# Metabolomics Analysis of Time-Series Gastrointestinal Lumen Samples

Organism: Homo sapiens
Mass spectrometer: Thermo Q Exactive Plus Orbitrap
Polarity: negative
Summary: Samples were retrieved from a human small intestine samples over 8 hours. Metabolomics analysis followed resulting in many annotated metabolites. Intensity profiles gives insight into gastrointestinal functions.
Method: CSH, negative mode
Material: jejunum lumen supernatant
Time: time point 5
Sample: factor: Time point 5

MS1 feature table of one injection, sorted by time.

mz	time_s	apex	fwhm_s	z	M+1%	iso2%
429.2835	66	1.0e5	2	-	-	-
474.8518	66	9.0e4	4	-	-	-
238.9103	66	1.1e5	4	-	-	-
141.9808	67	1.6e5	8	-	-	-
116.9707	67	1.5e5	4	-	-	-
202.9858	67	1.5e5	12	-	-	-
221.1532	67	1.1e5	4	-	-	-
281.2473	67	1.1e5	5	-	-	-
509.2859	68	2.9e5	3	-	-	-
211.2259	68	1.8e5	3	-	-	-
157.0853	68	9.1e4	3	-	-	-
540.3283	68	8.0e5	4	1	32	-
142.9771	68	5.2e5	49	-	-	-
232.9780	68	3.9e5	37	-	-	-
133.0125	68	2.6e5	35	-	-	-
332.2691	68	1.4e5	5	-	-	-
370.2421	68	1.0e5	3	-	-	-
173.9558	69	4.5e5	38	-	-	-
573.3254	69	2.8e5	3	-	-	-
215.0031	69	2.4e5	27	-	-	-
262.0197	69	1.9e5	14	-	-	-
469.2636	69	1.4e5	3	-	-	-
219.0436	69	1.0e5	5	-	-	-
156.9418	69	2.5e5	38	-	-	-
135.0341	69	2.2e5	15	-	-	-
660.3468	69	2.1e5	5	1	26	-
212.0473	69	1.8e5	6	-	-	-
201.0240	69	1.0e5	18	-	-	-
564.3281	70	8.5e5	4	1	34	-
464.2759	70	5.3e5	4	-	-	-
171.1010	70	1.6e5	7	-	-	-
178.9435	70	1.4e5	6	-	-	-
415.2234	70	1.3e5	3	-	-	-
297.1843	70	1.2e5	2	-	-	-
646.3305	70	9.2e4	3	-	-	-
369.2389	71	3.3e5	30	-	-	-
137.0257	71	3.1e5	5	-	-	-
558.2789	71	2.6e5	4	-	-	-
381.2299	71	2.6e5	5	1	18	-
504.3079	71	2.2e5	4	-	-	-
211.1324	71	1.3e5	4	-	-	-
144.5861	71	9.5e4	3	-	-	-
197.0471	71	9.0e4	4	-	-	-
580.3244	71	8.9e4	4	-	-	-
155.9452	71	3.2e5	37	-	-	-
212.9261	71	2.5e5	13	-	-	-
368.2451	71	2.1e5	15	-	-	-
358.1494	71	1.8e5	4	-	-	-
139.0053	72	2.7e5	7	-	-	-
211.2257	72	1.8e5	8	-	-	-
263.2003	72	1.8e5	3	-	-	-
237.8699	72	1.6e5	7	-	-	-
374.8929	72	1.6e5	6	-	-	-
213.1323	72	1.5e5	2	-	-	-
213.1845	72	1.3e5	2	-	-	-
215.0809	72	8.3e4	8	-	-	-
286.9106	73	5.9e5	37	-	-	-
310.9007	73	2.2e5	13	-	-	-
218.0050	74	1.4e5	4	-	-	-
473.2806	74	2.1e5	5	1	41	-
477.2601	74	2.0e5	4	-	-	-
285.1847	74	2.0e5	4	-	-	-
445.2194	74	1.2e5	8	-	-	-
374.2894	74	9.1e4	5	-	-	-
316.9221	74	8.1e4	9	-	-	-
314.9263	75	2.8e5	38	-	-	-
126.9995	75	2.7e5	9	-	-	-
288.9076	75	2.6e5	12	-	-	-
238.9103	75	9.8e4	4	-	-	-
174.9604	75	8.8e4	7	-	-	-
137.0257	75	3.1e5	4	-	-	-
299.2002	75	1.0e5	3	-	-	-
336.9627	75	8.1e4	10	-	-	-
321.2090	76	6.2e5	5	1	19	-
497.2863	76	3.3e5	5	1	31	-
604.3599	76	3.2e5	4	1	36	-
566.3441	76	2.5e5	3	-	-	-
471.3459	76	2.2e5	4	1	43	-
251.2005	76	1.2e5	4	-	-	-
116.0237	76	1.2e5	3	-	-	-
628.2818	76	1.1e5	3	-	-	-
236.9701	76	1.0e5	12	-	-	-
210.9303	76	6.0e5	37	-	-	-
546.2794	76	3.3e5	4	1	26	-
475.2448	76	3.0e5	7	1	28	-
352.2228	76	1.1e5	4	-	-	-
215.0809	76	8.3e4	4	-	-	-
212.1341	77	4.9e5	2	-	-	-
121.0278	77	9.4e4	8	-	-	-
159.9739	77	8.1e4	19	-	-	-
233.9227	77	1.9e5	39	-	-	-
425.2563	77	1.4e5	5	-	-	-
165.0392	77	1.1e5	4	-	-	-
351.2196	77	5.1e5	5	-	-	-
555.3473	77	1.4e5	4	-	-	-
414.8857	77	1.2e5	10	-	-	-
336.9084	77	9.5e4	3	-	-	-
477.2422	77	9.4e4	6	-	-	-
283.2630	77	9.2e4	4	-	-	-
254.9597	78	2.7e5	37	-	-	-
